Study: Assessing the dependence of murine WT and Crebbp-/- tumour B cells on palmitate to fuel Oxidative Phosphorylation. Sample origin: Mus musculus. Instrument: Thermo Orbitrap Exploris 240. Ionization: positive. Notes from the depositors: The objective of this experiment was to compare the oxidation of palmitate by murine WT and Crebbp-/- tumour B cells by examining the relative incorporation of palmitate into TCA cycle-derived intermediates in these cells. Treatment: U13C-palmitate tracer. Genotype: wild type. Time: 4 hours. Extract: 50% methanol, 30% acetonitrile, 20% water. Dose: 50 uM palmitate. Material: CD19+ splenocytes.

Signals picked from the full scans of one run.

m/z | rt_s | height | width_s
482.405 | 1154 | 1.6e5 | 19
149.023 | 1154 | 1.6e5 | 16
193.159 | 1154 | 1.4e5 | 16
331.202 | 1154 | 1.4e5 | 20
212.033 | 1154 | 1.3e5 | 33
243.207 | 1154 | 1.2e5 | 18
342.218 | 1154 | 1.1e5 | 18
364.342 | 1154 | 1.0e5 | 20
540.447 | 1154 | 9.4e4 | 18
335.158 | 1154 | 9.0e4 | 26
265.216 | 1154 | 8.9e4 | 15
281.248 | 1154 | 8.2e4 | 19
512.416 | 1154 | 8.0e4 | 19
239.201 | 1154 | 7.3e4 | 20
282.279 | 1154 | 7.1e4 | 15
272.222 | 1154 | 6.9e4 | 23
279.232 | 1154 | 6.8e4 | 13
227.128 | 1154 | 6.7e4 | 22
258.206 | 1154 | 6.7e4 | 22
628.195 | 1154 | 6.6e4 | 20
243.196 | 1154 | 6.1e4 | 18
492.324 | 1154 | 5.9e4 | 18
228.232 | 1154 | 5.8e4 | 30
314.305 | 1154 | 5.5e4 | 18
132.102 | 1154 | 5.4e4 | 5
182.118 | 1154 | 4.5e4 | 16
480.157 | 1154 | 4.4e4 | 11
327.008 | 1155 | 7.3e5 | 17
365.207 | 1155 | 5.5e5 | 22
229.199 | 1155 | 5.4e5 | 19
336.326 | 1155 | 3.5e5 | 17
401.248 | 1155 | 3.4e5 | 21
279.159 | 1155 | 3.3e5 | 17
371.316 | 1155 | 3.2e5 | 19
269.248 | 1155 | 2.6e5 | 17
250.178 | 1155 | 2.4e5 | 18
406.222 | 1155 | 2.4e5 | 20
438.379 | 1155 | 2.3e5 | 19
343.154 | 1155 | 2.2e5 | 19
350.327 | 1155 | 2.2e5 | 18
163.075 | 1155 | 2.0e5 | 20
316.188 | 1155 | 2.0e5 | 16
211.169 | 1155 | 2.0e5 | 18
220.133 | 1155 | 2.0e5 | 19
372.347 | 1155 | 1.9e5 | 18
392.288 | 1155 | 1.7e5 | 18
227.200 | 1155 | 1.6e5 | 20
236.201 | 1155 | 1.5e5 | 16
421.174 | 1155 | 1.5e5 | 22
408.368 | 1155 | 1.4e5 | 17
380.337 | 1155 | 1.4e5 | 9
352.321 | 1155 | 1.4e5 | 19
526.432 | 1155 | 1.3e5 | 19
278.212 | 1155 | 1.3e5 | 17
496.421 | 1155 | 1.3e5 | 12
424.363 | 1155 | 1.2e5 | 18
447.346 | 1155 | 1.2e5 | 16
297.242 | 1155 | 1.2e5 | 19
570.458 | 1155 | 1.2e5 | 19
452.395 | 1155 | 1.2e5 | 20
222.185 | 1155 | 1.1e5 | 16
354.337 | 1155 | 1.1e5 | 17
166.975 | 1155 | 1.1e5 | 34
255.196 | 1155 | 1.1e5 | 21
297.279 | 1155 | 1.0e5 | 17
286.201 | 1155 | 1.0e5 | 20
280.264 | 1155 | 9.9e4 | 18
256.264 | 1155 | 9.6e4 | 16
314.269 | 1155 | 9.5e4 | 18
306.300 | 1155 | 9.4e4 | 10
294.206 | 1155 | 9.2e4 | 17
388.212 | 1155 | 9.1e4 | 18
223.169 | 1155 | 9.0e4 | 10
288.253 | 1155 | 8.9e4 | 11
299.258 | 1155 | 8.6e4 | 18
420.332 | 1155 | 8.3e4 | 15
330.264 | 1155 | 8.3e4 | 18
428.205 | 1155 | 8.1e4 | 15
175.148 | 1155 | 7.8e4 | 19
554.176 | 1155 | 7.8e4 | 19
271.227 | 1155 | 7.7e4 | 22
222.149 | 1155 | 7.5e4 | 20
336.311 | 1155 | 7.2e4 | 10
286.274 | 1155 | 6.8e4 | 18
161.096 | 1155 | 6.6e4 | 17
284.197 | 1155 | 6.1e4 | 18
294.134 | 1155 | 5.8e4 | 11
467.147 | 1155 | 5.8e4 | 24
200.201 | 1155 | 5.7e4 | 12
426.189 | 1155 | 5.6e4 | 11
285.243 | 1155 | 5.5e4 | 20
328.285 | 1155 | 5.3e4 | 8
556.442 | 1155 | 5.0e4 | 22
215.164 | 1155 | 5.0e4 | 13
235.181 | 1155 | 4.9e4 | 6
244.227 | 1155 | 4.7e4 | 14
196.170 | 1155 | 4.6e4 | 9
368.316 | 1155 | 4.5e4 | 7
259.190 | 1155 | 4.5e4 | 16
209.165 | 1155 | 4.3e4 | 13
172.133 | 1155 | 3.1e5 | 20
316.285 | 1155 | 2.9e5 | 17
353.207 | 1155 | 2.6e5 | 21
419.316 | 1155 | 2.4e5 | 20
331.002 | 1155 | 2.1e5 | 18
332.149 | 1155 | 2.1e5 | 18
255.232 | 1155 | 1.9e5 | 19
370.234 | 1155 | 1.9e5 | 20
328.202 | 1155 | 1.6e5 | 18
275.175 | 1155 | 1.5e5 | 18
149.060 | 1155 | 1.3e5 | 17
311.294 | 1155 | 1.1e5 | 8
413.266 | 1155 | 1.0e5 | 13
234.185 | 1155 | 1.0e5 | 16
428.276 | 1155 | 9.7e4 | 17
225.185 | 1155 | 8.7e4 | 21
253.216 | 1155 | 8.4e4 | 20
681.484 | 1155 | 8.0e4 | 15
257.165 | 1155 | 6.8e4 | 17
272.258 | 1155 | 6.8e4 | 18
216.196 | 1155 | 6.6e4 | 13
258.243 | 1155 | 5.4e4 | 18
362.023 | 1155 | 5.4e4 | 23
389.112 | 1155 | 5.3e4 | 16
301.216 | 1155 | 5.2e4 | 14
360.324 | 1155 | 5.2e4 | 11
228.203 | 1155 | 5.2e4 | 17
268.227 | 1155 | 5.1e4 | 14
141.091 | 1155 | 4.6e4 | 13
214.180 | 1156 | 2.1e5 | 14
208.170 | 1156 | 2.0e5 | 19
220.170 | 1156 | 2.0e5 | 17
315.123 | 1156 | 1.7e5 | 12
360.181 | 1156 | 1.7e5 | 17
298.274 | 1156 | 1.5e5 | 18
283.263 | 1156 | 1.4e5 | 20
213.185 | 1156 | 1.3e5 | 15
388.342 | 1156 | 1.2e5 | 18
243.149 | 1156 | 1.2e5 | 20
200.165 | 1156 | 1.1e5 | 18
329.211 | 1156 | 9.8e4 | 18
340.357 | 1156 | 8.8e4 | 17
267.232 | 1156 | 8.7e4 | 18
614.484 | 1156 | 8.0e4 | 21
330.218 | 1156 | 7.9e4 | 11
663.454 | 1156 | 7.7e4 | 12
242.211 | 1156 | 7.7e4 | 11
210.112 | 1156 | 7.5e4 | 38
212.107 | 1156 | 6.8e4 | 23
177.055 | 1156 | 6.6e4 | 17
421.234 | 1156 | 6.6e4 | 23
325.310 | 1156 | 6.4e4 | 11
584.473 | 1156 | 6.3e4 | 17
300.253 | 1156 | 5.9e4 | 18
616.288 | 1156 | 5.9e4 | 17
212.164 | 1156 | 5.6e4 | 15
237.196 | 1156 | 5.3e4 | 14
234.918 | 1156 | 4.8e4 | 26
275.258 | 1156 | 4.6e4 | 6
287.201 | 1156 | 4.4e4 | 8
391.284 | 1157 | 5.4e5 | 20
684.203 | 1157 | 5.3e5 | 13
610.184 | 1157 | 4.6e5 | 24
178.159 | 1157 | 3.5e5 | 16
425.363 | 1157 | 3.3e5 | 19
758.222 | 1157 | 2.9e5 | 13
297.160 | 1157 | 2.2e5 | 21
256.227 | 1157 | 1.7e5 | 20
267.174 | 1157 | 1.5e5 | 12
261.160 | 1157 | 1.3e5 | 21
284.295 | 1157 | 1.3e5 | 17
296.052 | 1157 | 1.2e5 | 24
313.191 | 1157 | 1.2e5 | 15
151.123 | 1157 | 1.0e5 | 17
468.390 | 1157 | 9.4e4 | 19
286.238 | 1157 | 9.2e4 | 19
229.180 | 1157 | 9.1e4 | 21
283.227 | 1157 | 8.9e4 | 22
423.249 | 1157 | 8.9e4 | 19
280.170 | 1157 | 8.8e4 | 17
290.269 | 1157 | 8.2e4 | 16
249.127 | 1157 | 7.9e4 | 14
329.154 | 1157 | 7.9e4 | 18
289.274 | 1157 | 7.7e4 | 18
230.118 | 1157 | 7.7e4 | 18
311.164 | 1157 | 7.1e4 | 14
301.180 | 1157 | 7.0e4 | 19
300.290 | 1157 | 6.8e4 | 20
490.426 | 1157 | 6.7e4 | 12
277.155 | 1157 | 6.4e4 | 22
311.258 | 1157 | 6.0e4 | 17
229.191 | 1157 | 5.7e4 | 9
395.356 | 1157 | 5.5e4 | 17
317.186 | 1157 | 5.4e4 | 23
370.332 | 1157 | 5.4e4 | 18
238.180 | 1157 | 5.3e4 | 19
325.274 | 1157 | 5.2e4 | 18
328.321 | 1157 | 5.2e4 | 20
339.326 | 1157 | 5.1e4 | 17
279.093 | 1157 | 5.1e4 | 18
373.351 | 1157 | 5.1e4 | 14
399.108 | 1157 | 5.0e4 | 21
375.189 | 1157 | 4.8e4 | 24
281.211 | 1157 | 4.6e4 | 17
358.163 | 1157 | 4.5e4 | 17
239.107 | 1157 | 4.5e4 | 11
162.128 | 1157 | 4.4e4 | 13
312.326 | 1158 | 2.0e5 | 19
680.480 | 1158 | 1.8e5 | 14
226.159 | 1158 | 1.7e5 | 15
198.128 | 1158 | 1.4e5 | 11
210.185 | 1158 | 1.4e5 | 14
180.102 | 1158 | 9.4e4 | 18
285.185 | 1158 | 8.6e4 | 19
237.185 | 1158 | 8.4e4 | 21
283.169 | 1158 | 8.2e4 | 15
372.319 | 1158 | 7.9e4 | 20
249.185 | 1158 | 7.6e4 | 18
251.201 | 1158 | 7.2e4 | 19
151.131 | 1158 | 7.1e4 | 15
376.319 | 1158 | 6.8e4 | 15
259.169 | 1158 | 6.5e4 | 18
441.298 | 1158 | 6.1e4 | 16
240.171 | 1158 | 5.7e4 | 22
354.206 | 1158 | 5.3e4 | 19
351.207 | 1158 | 5.3e4 | 17
109.101 | 1158 | 4.7e4 | 17
351.330 | 1158 | 4.7e4 | 10
244.133 | 1158 | 4.4e4 | 17
95.061 | 1159 | 9.1e5 | 22
98.071 | 1159 | 3.6e5 | 4
212.143 | 1159 | 1.8e5 | 11
85.076 | 1159 | 1.7e5 | 4
227.212 | 1159 | 1.2e5 | 15
269.190 | 1159 | 7.3e4 | 16
647.459 | 1159 | 6.2e4 | 12
299.201 | 1159 | 5.0e4 | 17
545.999 | 1160 | 7.3e4 | 23
835.239 | 1160 | 4.3e4 | 17
833.242 | 1161 | 1.2e5 | 17
311.056 | 1161 | 6.7e4 | 12
85.076 | 1163 | 2.7e5 | 4
98.071 | 1163 | 2.5e5 | 4
103.087 | 1163 | 2.1e5 | 10
832.241 | 1163 | 1.4e5 | 18
834.240 | 1165 | 7.1e4 | 17
232.112 | 1166 | 4.5e5 | 11
85.076 | 1167 | 4.2e5 | 4
98.071 | 1167 | 3.3e5 | 4
103.087 | 1167 | 3.1e5 | 4
274.274 | 1167 | 1.5e5 | 12
101.071 | 1167 | 1.0e5 | 4
246.243 | 1169 | 5.5e4 | 14
194.085 | 1173 | 4.3e5 | 5
400.888 | 1173 | 7.2e4 | 26
276.108 | 1174 | 5.3e4 | 63
322.910 | 1175 | 5.4e4 | 45
85.076 | 1176 | 4.7e5 | 4
103.087 | 1176 | 3.3e5 | 4
369.348 | 1177 | 1.0e5 | 18
329.280 | 1179 | 9.0e4 | 47
242.284 | 1180 | 6.3e4 | 58
85.076 | 1183 | 5.0e5 | 5
103.087 | 1184 | 2.5e5 | 5
98.071 | 1184 | 2.2e5 | 5
124.087 | 1184 | 7.0e4 | 6
194.085 | 1185 | 4.7e5 | 15
212.099 | 1185 | 1.5e5 | 4
258.097 | 1185 | 7.2e4 | 125
212.103 | 1185 | 6.6e4 | 5
195.123 | 1187 | 5.8e4 | 21
212.090 | 1191 | 7.3e4 | 22
194.085 | 1194 | 4.2e5 | 5
194.085 | 1199 | 4.8e5 | 7
124.087 | 1200 | 2.2e5 | 6
125.082 | 1200 | 1.2e5 | 5
126.103 | 1200 | 9.2e4 | 7
86.084 | 1200 | 9.2e4 | 5
172.072 | 1200 | 7.3e4 | 9
140.082 | 1200 | 6.5e4 | 7
76.039 | 1200 | 6.5e4 | 12
137.082 | 1200 | 5.4e4 | 7
112.087 | 1201 | 9.2e5 | 9
103.087 | 1201 | 7.8e5 | 7
98.071 | 1201 | 7.4e5 | 6
101.071 | 1201 | 2.5e5 | 7
122.071 | 1201 | 1.4e5 | 10
195.123 | 1204 | 8.6e4 | 28
212.090 | 1204 | 6.8e4 | 21
214.253 | 1206 | 6.6e4 | 79
85.076 | 1208 | 7.4e5 | 4
103.087 | 1208 | 3.8e5 | 4
124.087 | 1208 | 1.6e5 | 4
98.071 | 1213 | 4.0e5 | 3
103.087 | 1213 | 3.7e5 | 3
124.087 | 1213 | 2.1e5 | 4
101.071 | 1213 | 1.3e5 | 7
110.071 | 1216 | 9.5e4 | 7
98.071 | 1221 | 4.8e5 | 4
103.087 | 1221 | 4.0e5 | 4
194.085 | 1224 | 5.1e5 | 26
100.075 | 1225 | 1.1e5 | 8
85.076 | 1226 | 8.2e5 | 3
98.071 | 1226 | 3.3e5 | 4
124.087 | 1226 | 1.4e5 | 4
103.087 | 1227 | 3.8e5 | 3
101.071 | 1227 | 1.6e5 | 4
110.071 | 1227 | 8.0e4 | 5
98.071 | 1231 | 5.5e5 | 7
124.087 | 1231 | 3.3e5 | 4
122.071 | 1232 | 1.2e5 | 13
212.099 | 1233 | 1.9e5 | 4
212.103 | 1233 | 6.3e4 | 5
103.087 | 1233 | 5.6e5 | 6
101.071 | 1233 | 2.1e5 | 7
110.071 | 1233 | 1.6e5 | 6
97.076 | 1233 | 6.7e4 | 8
172.072 | 1234 | 1.0e5 | 24
162.111 | 1236 | 4.0e5 | 201
195.123 | 1240 | 9.2e4 | 44
110.071 | 1241 | 1.2e5 | 6
122.071 | 1241 | 1.1e5 | 9
125.082 | 1241 | 9.6e4 | 6
86.084 | 1241 | 5.5e4 | 5
215.094 | 1241 | 4.9e4 | 10
103.087 | 1242 | 6.4e5 | 7
194.085 | 1242 | 5.4e5 | 10
151.123 | 1242 | 2.0e5 | 100
101.071 | 1243 | 1.8e5 | 7
144.077 | 1243 | 5.1e4 | 5
98.071 | 1244 | 3.7e5 | 8
124.087 | 1244 | 2.1e5 | 7
98.071 | 1250 | 6.2e5 | 4
103.087 | 1250 | 5.8e5 | 3
194.085 | 1250 | 5.5e5 | 10
124.087 | 1250 | 3.0e5 | 4
101.071 | 1250 | 2.2e5 | 4
138.111 | 1250 | 4.8e4 | 73
212.088 | 1252 | 9.0e4 | 62
85.076 | 1255 | 9.5e5 | 4
194.085 | 1255 | 5.4e5 | 4
103.087 | 1258 | 9.5e5 | 4
98.071 | 1258 | 6.9e5 | 4
124.087 | 1258 | 3.3e5 | 4
122.071 | 1258 | 1.3e5 | 9
87.055 | 1258 | 9.2e4 | 7
97.076 | 1258 | 7.1e4 | 9
219.174 | 1261 | 2.3e5 | 29
100.074 | 1266 | 5.4e4 | 33
98.071 | 1268 | 9.5e5 | 4
103.087 | 1268 | 8.0e5 | 4
124.087 | 1268 | 4.5e5 | 4
101.071 | 1268 | 2.6e5 | 4
110.071 | 1268 | 1.6e5 | 4
122.071 | 1268 | 1.4e5 | 6
76.039 | 1268 | 5.7e4 | 9
298.347 | 1275 | 9.9e4 | 27
215.094 | 1275 | 4.9e4 | 16
212.099 | 1276 | 2.9e5 | 5
103.087 | 1278 | 5.4e5 | 4
110.071 | 1278 | 1.1e5 | 3
171.116 | 1278 | 5.9e4 | 10
194.085 | 1279 | 5.7e5 | 6
316.304 | 1279 | 2.6e5 | 27
100.078 | 1281 | 4.6e4 | 6
103.087 | 1283 | 6.7e5 | 3
98.071 | 1283 | 4.7e5 | 3
124.087 | 1283 | 2.5e5 | 3
126.103 | 1283 | 1.0e5 | 4
140.082 | 1283 | 7.1e4 | 9
97.076 | 1283 | 6.6e4 | 10
101.071 | 1284 | 1.9e5 | 5
194.085 | 1285 | 5.9e5 | 6
85.076 | 1288 | 7.8e5 | 5
103.087 | 1288 | 3.9e5 | 5
98.071 | 1288 | 3.6e5 | 5
124.087 | 1288 | 1.9e5 | 5
194.085 | 1289 | 6.3e5 | 6
195.123 | 1289 | 7.4e4 | 4
195.123 | 1292 | 7.6e4 | 5
194.085 | 1293 | 6.3e5 | 5
212.089 | 1293 | 1.0e5 | 70
98.071 | 1294 | 4.5e5 | 6
124.087 | 1294 | 2.2e5 | 6
103.087 | 1296 | 9.3e5 | 5
101.071 | 1296 | 2.6e5 | 5
122.071 | 1296 | 1.4e5 | 12
126.103 | 1296 | 7.9e4 | 6
111.092 | 1296 | 4.4e4 | 10
100.078 | 1297 | 4.8e4 | 12
215.094 | 1298 | 5.3e4 | 23
146.084 | 1299 | 4.4e4 | 45
98.071 | 1301 | 9.0e5 | 5
103.087 | 1301 | 7.8e5 | 6
110.071 | 1301 | 1.2e5 | 11
172.072 | 1301 | 1.1e5 | 13
140.082 | 1301 | 9.2e4 | 6
101.071 | 1302 | 1.9e5 | 6
194.085 | 1303 | 6.2e5 | 9
124.087 | 1303 | 3.4e5 | 6
